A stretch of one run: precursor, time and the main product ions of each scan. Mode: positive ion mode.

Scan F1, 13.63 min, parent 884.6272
284.1537 7
300.1598 8
374.1605 16
392.1737 13
437.3835 10
446.2545 19
447.2495 8
447.3642 8
456.4099 8
461.3716 11
463.3974 8
473.3824 7
549.2616 16
591.2656 10
608.2681 8
609.2741 15
712.4800 10
772.4908 7
824.5867 15
881.5919 8
882.6475 10
884.6193 100

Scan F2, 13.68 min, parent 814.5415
121.1015 12
146.1188 7
219.2144 13
221.0795 8
279.0845 11
365.1852 11
535.2649 8
553.4453 13
565.3082 12
565.3846 9
565.4828 12
591.3287 11
592.3344 14
608.3307 25
609.3414 96
610.3456 51
611.3401 16
801.5586 10
810.6988 15
812.6550 16
814.5350 100

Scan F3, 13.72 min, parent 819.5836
78.1034 9
146.1185 7
290.1375 9
309.1405 7
392.2693 9
407.2315 8
540.3574 9
551.5071 7
563.5239 7
662.5273 12
707.4484 6
776.5493 11
784.9125 9
815.6125 8
816.5377 6
817.0615 8
817.6088 8
817.6938 14
819.5735 100

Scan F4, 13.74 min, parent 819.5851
184.0868 6
392.2797 7
504.3929 6
564.4582 5
565.3785 6
662.5441 8
775.5422 5
801.5791 7
815.6494 8
816.5677 6
816.6401 10
816.7143 8
819.5745 100

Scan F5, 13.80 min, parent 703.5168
122.0950 5
128.1062 4
146.1171 20
147.1538 5
279.1540 7
290.7118 5
293.2097 5
405.1876 4
461.2524 4
479.2627 12
581.4780 6
591.3822 33
591.4466 8
592.3964 10
700.3597 7
700.5023 5
700.5960 5
700.6744 4
701.4524 8
701.5012 6
701.5490 10
703.5110 100

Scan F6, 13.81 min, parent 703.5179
122.0963 5
146.1182 15
161.1186 2
230.1918 3
232.1160 3
355.2680 3
367.1389 3
475.4000 3
479.2625 12
480.2740 7
480.3124 2
591.3856 41
592.3893 9
593.3921 8
647.4360 2
684.4746 2
699.5247 3
700.5759 4
700.6734 6
701.4835 4
701.5435 5
703.5120 100

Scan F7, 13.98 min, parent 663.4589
146.1159 9
363.1788 6
383.1439 32
384.1441 9
439.2042 57
439.2837 9
440.2123 13
441.2090 9
476.4139 8
495.2702 70
496.2782 34
497.2808 9
551.3448 16
552.3333 7
607.3995 24
608.4039 13
628.4618 7
660.4346 6
660.6541 9
661.4739 9
661.5359 6
663.4592 100

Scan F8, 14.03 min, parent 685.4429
684.3578 1
685.3621 2
685.4382 100
685.6118 1

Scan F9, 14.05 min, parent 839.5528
172.1097 6
173.0774 10
174.0840 5
174.1236 6
175.1213 21
176.1452 11
177.1452 5
178.1586 9
291.1911 8
292.1956 5
479.2320 5
493.2567 7
566.2874 32
567.2950 100
568.2955 31
569.2966 5
585.4449 10
587.4636 5
836.5858 5
837.5615 6
837.6577 5
839.5428 82

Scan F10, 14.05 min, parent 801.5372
136.0198 5
136.1126 71
137.1103 5
138.1062 4
139.0882 4
146.1189 16
303.2002 5
524.2822 6
526.2966 5
552.3175 4
758.4987 4
780.6185 4
798.5900 6
798.6989 7
799.4868 6
799.5328 10
799.6367 4
799.7838 4
801.5306 100

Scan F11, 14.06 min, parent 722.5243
128.1052 2
146.1177 4
161.1070 4
252.1909 3
258.1486 2
495.2629 5
496.2719 4
551.3268 3
552.3251 2
663.4516 12
664.4558 2
665.4664 2
668.8342 3
685.3608 2
685.4330 100
686.4332 30
687.4407 2
703.4167 3
718.5813 2
720.4936 3
720.5347 3
720.6282 3

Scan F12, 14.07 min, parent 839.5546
146.1144 2
175.1216 3
176.1423 3
291.1918 4
293.2103 2
411.7610 2
479.2437 3
480.2343 2
493.2759 3
494.2687 2
495.2731 2
523.2744 2
539.3082 4
540.3062 2
566.2919 29
566.3670 1
567.2984 100
568.3009 37
569.3039 8
585.4449 5
730.5570 2
839.5488 60

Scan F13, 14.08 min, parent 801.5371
136.1119 10
137.1075 5
146.1178 6
581.3190 3
582.3118 3
603.4493 3
774.5146 4
783.5091 2
797.6447 3
798.5153 2
798.6339 4
799.4992 2
799.6096 4
799.6393 5
799.7239 3
801.5351 100

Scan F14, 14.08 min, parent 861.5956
146.1183 14
200.1695 9
310.1336 9
535.2316 12
535.2773 8
536.2365 8
567.2594 10
568.2607 14
571.2657 12
582.2882 27
583.2938 57
584.2955 28
589.2920 29
773.4523 8
829.5756 12
847.5638 10
857.5474 8
857.7160 8
858.6690 12
859.6269 16
859.6872 8
861.5906 100

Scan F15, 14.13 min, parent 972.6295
261.1096 7
309.1344 9
465.4012 9
487.3877 7
503.2449 13
537.2541 10
547.2444 9
579.2612 10
580.2645 7
606.2513 23
607.2559 28
608.2573 24
631.2589 8
650.3754 11
655.2765 10
827.5294 10
885.5563 36
886.5563 29
889.5275 8
909.6017 9
913.6343 8
972.6188 100

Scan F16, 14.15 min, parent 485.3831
441.4107 19
445.3419 12
447.3660 9
482.2621 23
482.3419 9
483.2085 15
483.2796 18
483.3645 75
483.4604 15
485.3768 100

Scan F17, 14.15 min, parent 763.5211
128.1043 7
146.1171 16
147.1229 6
279.1630 8
287.0625 8
364.1790 7
500.4045 5
578.3082 7
720.4817 11
745.5032 15
746.5172 8
759.4200 5
759.6129 7
760.5754 10
761.4978 17
761.5933 10
763.5137 100

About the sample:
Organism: Cyanobacteria
MS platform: maXis
Preparation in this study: Crude extracts of field-collected cyanobacteria analysed by LC-MS/MS on a Bruker maXis instrument.
Sample: method: maXis LC-MS/MS; material: field-collected marine cyanobacteria crude extract
Project: Marine Cyanobacteria of Panamanian and Red Sea Origin
MassIVE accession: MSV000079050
